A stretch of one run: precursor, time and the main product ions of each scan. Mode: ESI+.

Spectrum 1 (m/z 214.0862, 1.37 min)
154.0650;0.46, 155.1067;0.11, 168.0808;1.00, 170.0960;0.09, 190.9855;0.08, 196.0759;0.11, 214.0866;0.21

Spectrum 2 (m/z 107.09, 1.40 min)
105.0450;0.04, 105.0701;1.00

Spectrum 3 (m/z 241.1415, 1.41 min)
123.0806;0.05, 165.0906;0.04, 176.9328;0.08, 194.9433;0.65, 212.9543;0.05, 217.9592;0.39, 241.1409;1.00

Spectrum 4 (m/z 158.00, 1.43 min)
106.9922;0.75, 111.9686;0.09, 125.0026;1.00

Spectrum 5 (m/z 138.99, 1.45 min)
111.0807;0.05, 115.9702;1.00, 121.0285;0.11

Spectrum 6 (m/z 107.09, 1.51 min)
105.0702;1.00

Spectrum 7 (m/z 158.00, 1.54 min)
106.9922;0.75, 111.9686;0.05, 125.0026;1.00

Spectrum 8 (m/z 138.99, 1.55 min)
115.9702;1.00, 121.0285;0.11

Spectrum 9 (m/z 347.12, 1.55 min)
211.0744;0.08, 211.0882;0.05, 239.0813;0.19, 275.0802;0.06, 283.1080;0.08, 293.0912;0.20, 301.1176;0.31, 311.1021;0.56, 329.1126;1.00, 347.1230;0.28

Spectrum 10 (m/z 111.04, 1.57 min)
109.0408;1.00

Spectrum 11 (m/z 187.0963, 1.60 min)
105.0702;0.09, 123.0805;1.00, 141.0909;0.16, 151.0752;0.21, 169.0856;0.08, 170.0960;0.06, 187.0963;0.13

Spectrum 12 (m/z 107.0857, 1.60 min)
105.0451;0.02, 105.0702;0.48, 107.0858;1.00

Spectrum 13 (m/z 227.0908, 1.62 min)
123.0443;0.10, 123.0807;0.14, 125.0961;0.09, 140.0467;0.40, 151.1114;0.07, 155.0701;0.75, 181.0493;1.00, 181.0851;0.07, 209.0807;0.30, 209.1156;0.09

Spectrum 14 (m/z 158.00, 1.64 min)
106.9922;0.77, 111.9684;0.06, 125.0026;1.00

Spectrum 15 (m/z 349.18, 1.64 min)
208.0755;0.08, 212.1062;0.04, 230.1175;0.06, 243.0762;0.05, 254.0809;0.33, 271.1072;0.05, 285.1230;0.06, 286.1078;0.04, 331.1283;0.27, 349.1830;1.00

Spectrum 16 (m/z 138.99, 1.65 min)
115.9702;1.00, 121.0285;0.12

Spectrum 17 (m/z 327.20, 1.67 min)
133.0859;1.00, 177.1119;0.10

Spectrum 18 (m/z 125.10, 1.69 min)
105.0699;0.04, 107.0858;0.79, 125.0962;1.00

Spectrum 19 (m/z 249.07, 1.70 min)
109.0651;0.07, 149.0947;0.09, 150.0674;0.32, 155.9834;0.09, 159.0807;0.17, 161.0960;1.00, 225.9000;0.11, 226.0360;0.09, 231.1385;0.08, 249.0721;0.18

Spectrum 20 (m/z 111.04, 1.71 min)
111.0445;0.23, 111.0807;1.00

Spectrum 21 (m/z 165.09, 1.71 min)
116.9664;0.09, 118.9632;0.15, 139.9821;0.06, 141.9782;1.00, 147.0440;0.10, 165.0900;0.04

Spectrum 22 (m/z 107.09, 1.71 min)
105.0452;0.07, 105.0703;1.00

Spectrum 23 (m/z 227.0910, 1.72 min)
123.0442;0.10, 123.0807;0.06, 140.0468;0.45, 149.0960;0.04, 155.0701;0.85, 181.0494;1.00, 209.0806;0.34, 209.1135;0.05, 227.0918;0.11

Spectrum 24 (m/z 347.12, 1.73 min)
211.0865;0.12, 239.0814;0.23, 275.0809;0.08, 283.1069;0.08, 293.0916;0.19, 301.1181;0.32, 311.1022;0.56, 329.1127;1.00, 347.1226;0.28

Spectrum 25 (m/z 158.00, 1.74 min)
106.9922;0.77, 111.9683;0.05, 125.0026;1.00

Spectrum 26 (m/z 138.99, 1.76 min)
115.9702;1.00, 121.0286;0.11, 121.1010;0.05

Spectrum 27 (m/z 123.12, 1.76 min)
100.0249;0.04, 105.0339;0.23, 116.9660;0.11, 117.9663;0.42, 123.1170;1.00

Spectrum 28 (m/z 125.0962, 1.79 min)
105.0702;0.12, 107.0858;0.93, 125.0962;1.00

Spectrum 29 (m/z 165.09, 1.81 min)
116.9664;0.08, 118.9632;0.15, 139.9821;0.06, 141.9783;1.00, 147.0439;0.16, 165.0903;0.05

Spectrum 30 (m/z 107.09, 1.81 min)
105.0701;1.00

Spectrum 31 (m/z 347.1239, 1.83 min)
211.0866;0.10, 239.0809;0.24, 275.0813;0.06, 283.1072;0.07, 285.1848;0.05, 293.0921;0.28, 301.1178;0.41, 311.1021;0.54, 329.1126;1.00, 347.1219;0.27

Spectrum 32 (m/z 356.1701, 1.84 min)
101.0603;0.12, 120.0809;0.32, 127.0387;0.09, 132.0805;0.05, 194.1174;0.38, 246.1125;0.11, 264.1229;0.15, 272.1277;0.19, 320.1490;1.00, 338.1596;0.36

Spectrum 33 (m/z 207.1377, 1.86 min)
107.0858;0.18, 119.0856;0.11, 121.1012;0.08, 123.0807;0.21, 147.1169;0.10, 149.0961;1.00, 161.1326;0.11, 165.1268;0.11, 189.1275;0.12, 207.1378;0.75

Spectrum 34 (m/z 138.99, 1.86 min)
111.0807;0.05, 115.9702;1.00, 121.0285;0.13, 121.1013;0.05

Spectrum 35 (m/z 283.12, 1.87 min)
265.1407;1.00

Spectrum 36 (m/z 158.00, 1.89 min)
106.9923;0.77, 111.9688;0.06, 125.0026;1.00

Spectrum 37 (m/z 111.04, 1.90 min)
111.0442;0.44, 111.0807;1.00

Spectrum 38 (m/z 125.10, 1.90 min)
105.0696;0.05, 107.0492;0.02, 107.0858;0.35, 125.0962;1.00

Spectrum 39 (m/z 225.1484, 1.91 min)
109.0649;0.34, 119.0857;0.44, 121.1013;0.57, 123.0805;0.68, 139.0753;0.31, 149.0959;0.77, 161.1324;0.31, 167.1060;0.37, 189.1273;0.36, 207.1378;1.00

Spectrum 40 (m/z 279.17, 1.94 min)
120.0808;0.41, 149.0232;1.00, 166.0861;0.17

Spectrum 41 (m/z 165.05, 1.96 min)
116.9663;0.08, 118.9631;0.16, 119.0493;0.15, 139.9820;0.06, 141.9782;0.99, 147.0439;1.00

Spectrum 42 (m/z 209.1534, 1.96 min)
109.0650;0.52, 123.0805;1.00, 131.0855;0.67, 133.1011;0.48, 149.0961;0.67, 151.0752;0.49, 151.1115;0.69, 177.0546;0.51, 191.1058;0.47, 209.1535;0.68

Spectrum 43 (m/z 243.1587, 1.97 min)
107.0858;0.29, 109.0651;0.37, 119.0856;0.27, 123.0804;0.36, 125.0962;0.32, 149.0959;0.97, 153.0906;0.31, 195.0912;0.34, 207.1026;0.30, 207.1377;1.00

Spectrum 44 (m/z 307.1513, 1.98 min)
118.1116;0.01, 208.1400;0.02, 249.1107;0.03, 289.1414;0.15, 307.1512;1.00

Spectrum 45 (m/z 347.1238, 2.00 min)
211.0861;0.09, 239.0812;0.20, 267.1747;0.09, 283.1073;0.07, 285.1835;0.18, 293.0919;0.29, 301.1181;0.42, 311.1023;0.54, 329.1130;1.00, 347.1207;0.27

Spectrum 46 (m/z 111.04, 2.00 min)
111.0443;0.44, 111.0806;1.00

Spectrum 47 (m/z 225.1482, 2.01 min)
119.0858;0.38, 121.1013;0.45, 123.0805;0.67, 125.0960;0.29, 139.0753;0.31, 149.0960;0.64, 161.1321;0.32, 165.1272;0.30, 189.1272;0.32, 207.1375;1.00

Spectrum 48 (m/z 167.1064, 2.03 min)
105.0338;0.66, 107.0858;0.96, 109.0650;0.49, 121.1013;0.57, 125.0963;0.22, 131.0854;0.14, 143.9747;0.14, 149.0229;0.13, 149.0960;0.97, 167.1064;1.00

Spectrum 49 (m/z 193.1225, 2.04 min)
105.0702;0.69, 119.0856;0.47, 133.1010;1.00, 135.0802;0.40, 141.9788;0.31, 147.1166;0.97, 157.1012;0.31, 169.9732;0.48, 175.1117;0.66, 193.1216;0.67

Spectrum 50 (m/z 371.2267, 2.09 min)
133.0859;1.00, 177.1116;0.11, 268.9775;0.06, 285.0092;0.58, 299.0616;0.05, 303.0192;0.05, 355.0709;0.05

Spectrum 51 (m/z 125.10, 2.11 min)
105.0702;0.07, 107.0492;0.01, 107.0858;0.32, 125.0962;1.00

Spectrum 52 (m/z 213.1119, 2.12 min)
107.0494;0.36, 107.0860;0.12, 135.0808;0.19, 137.0961;0.16, 155.1067;0.17, 163.0751;0.33, 167.0702;1.00, 195.0906;0.18, 195.1026;0.15, 213.1097;0.19

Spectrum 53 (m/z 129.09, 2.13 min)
101.0601;0.10, 111.0806;1.00, 111.1170;0.19, 112.1123;0.06, 129.0910;0.56

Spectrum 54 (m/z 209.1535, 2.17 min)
107.0858;0.37, 109.0650;0.42, 109.1014;0.42, 123.0805;1.00, 125.0961;0.42, 133.1013;0.64, 151.1116;0.88, 153.0909;0.34, 177.0545;0.43, 209.1532;0.50

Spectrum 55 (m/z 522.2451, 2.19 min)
213.1232;0.42, 228.1018;0.15, 246.1115;0.15, 264.1226;0.35, 295.1437;0.59, 325.1540;0.43, 343.1647;1.00, 438.2020;0.31, 468.2137;0.16, 486.2224;0.27

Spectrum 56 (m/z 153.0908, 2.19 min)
107.0858;1.00, 109.0651;0.15, 109.1012;0.55, 111.0440;0.22, 111.0807;0.56, 125.0598;0.14, 125.0962;0.48, 135.0803;0.66, 135.1166;0.47, 153.0909;0.88

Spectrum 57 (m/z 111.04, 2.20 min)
111.0444;0.28, 111.0807;1.00

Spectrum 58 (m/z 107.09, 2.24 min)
105.0702;1.00

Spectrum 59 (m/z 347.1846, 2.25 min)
151.0388;0.08, 239.0815;0.10, 267.1740;0.46, 283.1688;0.35, 285.1846;1.00, 293.0918;0.13, 301.1182;0.13, 301.1796;0.09, 311.1024;0.21, 329.1127;0.36

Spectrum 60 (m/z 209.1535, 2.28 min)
107.0858;0.24, 109.0650;0.25, 121.1013;0.24, 123.0805;1.00, 125.0962;0.35, 133.1012;0.37, 149.1325;0.24, 151.1116;0.80, 177.0545;0.26, 209.1534;0.39

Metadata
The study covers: Homo sapiens, Felis catus
MS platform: qExactive
Study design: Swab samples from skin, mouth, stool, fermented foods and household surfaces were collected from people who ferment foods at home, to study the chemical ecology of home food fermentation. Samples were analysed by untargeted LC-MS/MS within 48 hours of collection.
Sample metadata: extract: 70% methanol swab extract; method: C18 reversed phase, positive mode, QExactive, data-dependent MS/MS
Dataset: Fermentation Festival Samples GNPS
Accession: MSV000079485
